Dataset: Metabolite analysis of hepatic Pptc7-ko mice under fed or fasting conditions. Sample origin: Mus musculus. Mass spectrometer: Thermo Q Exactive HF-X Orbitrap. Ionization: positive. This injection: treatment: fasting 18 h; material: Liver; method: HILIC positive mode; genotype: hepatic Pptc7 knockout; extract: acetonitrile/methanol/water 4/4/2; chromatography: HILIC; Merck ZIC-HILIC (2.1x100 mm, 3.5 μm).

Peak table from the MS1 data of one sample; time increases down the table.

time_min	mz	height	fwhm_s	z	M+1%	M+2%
8.19	468.3085	7.3e5	4	1	28	-
8.20	482.3605	1.0e6	3	1	26	-
8.20	103.0546	4.6e5	8	-	-	-
8.20	286.0362	3.4e5	6	-	-	-
8.20	504.3422	2.9e5	3	-	-	-
8.20	207.1128	2.9e5	9	-	-	-
8.20	368.0392	2.7e5	6	-	-	-
8.20	300.2896	2.5e5	4	-	-	-
8.20	144.0808	2.2e5	9	-	-	-
8.21	210.0501	3.1e6	6	1	9	-
8.21	132.0843	2.0e6	7	1	6	5
8.21	274.2011	5.0e5	4	-	-	-
8.21	292.0530	3.6e5	6	-	-	-
8.21	226.0240	3.0e5	7	-	-	-
8.22	172.1331	1.3e6	8	1	9	-
8.22	192.1595	7.5e5	4	-	-	-
8.23	160.1332	1.6e6	5	1	9	-
8.23	204.1053	1.2e6	7	1	8	-
8.24	74.0971	1.2e6	21	1	5	-
8.24	360.2743	9.4e5	4	1	18	-
8.24	358.2586	8.4e5	4	1	19	-
8.25	124.0871	6.6e5	10	1	7	-
8.27	570.2825	5.2e5	5	1	29	-
8.28	148.0790	3.9e5	5	-	-	-
8.28	546.2828	3.2e5	4	-	-	-
8.29	156.9542	4.6e5	3	-	-	-
8.29	209.0920	3.7e5	5	-	-	-
8.30	526.3140	8.2e5	5	1	29	-
8.30	87.1003	7.2e5	5	-	-	-
8.31	157.1335	1.2e6	7	1	8	-
8.31	117.1025	5.0e5	5	-	-	-
8.33	282.1674	8.6e5	4	1	13	-
8.33	170.1287	5.4e5	20	-	-	-
8.33	262.0908	4.8e5	5	-	-	-
8.33	240.1089	3.5e5	6	-	-	-
8.34	258.0687	9.2e5	10	-	-	-
8.34	156.1131	8.8e5	16	-	-	-
8.34	686.4388	6.8e5	16	1	24	-
8.34	101.0713	6.8e5	3	-	-	-
8.34	148.9934	6.6e5	63	-	-	-
8.34	340.0717	4.7e5	11	-	-	-
8.34	85.0766	4.0e5	10	-	-	-
8.34	147.0764	3.8e5	5	-	-	-
8.34	498.2826	2.9e5	5	1	36	-
8.34	792.5693	2.8e5	5	1	47	-
8.34	166.0896	2.7e5	8	-	-	-
8.36	115.0868	2.5e6	4	1	5	-
8.36	107.9672	1.2e6	62	-	-	-
8.36	332.2429	1.0e6	3	1	20	-
8.36	305.1606	2.6e5	3	-	-	-
8.36	551.0041	2.3e5	3	2	63	-
8.38	173.1284	1.7e6	7	1	10	-
8.38	217.0923	9.1e5	8	1	10	-
8.38	192.0396	8.4e5	9	-	-	-
8.38	329.1421	6.7e5	5	-	-	-
8.38	364.1515	5.5e5	5	-	-	-
8.38	386.8664	5.0e5	4	2	69	-
8.38	271.0962	4.9e5	6	-	-	-
8.38	133.0992	4.8e5	7	-	-	-
8.38	794.5462	4.8e5	5	1	50	-
8.38	255.1188	4.6e5	7	1	12	-
8.38	405.1283	3.7e5	7	-	-	-
8.38	342.1699	3.5e5	5	-	-	-
8.38	79.9903	3.0e5	28	-	-	-
8.38	253.1089	2.6e5	5	-	-	-
8.39	293.0782	1.3e6	9	-	-	-
8.39	750.5208	1.2e6	4	1	53	18
8.39	192.1594	1.1e6	3	-	-	-
8.39	74.0719	8.1e5	3	-	-	-
8.39	277.1007	7.0e5	8	1	21	15
8.39	236.0742	3.8e5	8	1	20	-
8.39	316.2117	3.7e5	6	-	-	-
8.39	123.9409	2.6e5	60	-	-	-
8.39	389.1506	2.6e5	5	-	-	-
8.39	166.1073	2.4e5	5	-	-	-
8.40	502.2796	3.2e5	6	1	41	-
8.41	116.1072	2.9e6	4	1	7	-
8.41	200.0739	4.5e5	4	-	-	-
8.41	245.2222	3.9e5	5	-	-	-
8.41	145.0972	2.4e5	5	-	-	-
8.42	177.1021	1.9e6	3	1	12	-
8.42	529.9801	6.8e5	3	2	80	-
8.42	190.0973	5.5e5	3	-	-	-
8.42	173.0708	4.2e5	3	-	-	-
8.42	159.1128	3.8e5	4	-	-	-
8.42	235.1076	3.2e5	3	-	-	-
8.44	112.0872	6.9e5	14	-	-	-
8.44	138.0913	3.0e5	6	-	-	-
8.45	199.1565	2.4e6	3	2	22	-
8.45	397.3058	1.7e6	3	1	22	-
8.45	748.5426	1.3e6	5	1	53	9
8.45	124.0870	6.4e5	11	-	-	-
8.45	162.1488	6.1e5	5	-	-	-
8.45	500.3005	4.5e5	5	-	-	-
8.45	87.0940	2.3e5	8	-	-	-
8.46	194.1209	1.9e6	3	-	-	-
8.46	623.3484	4.0e5	7	1	22	-
8.48	597.3331	3.7e5	7	1	29	-
8.48	659.4043	2.8e5	7	1	35	-
8.49	952.4004	4.2e5	3	1	40	-
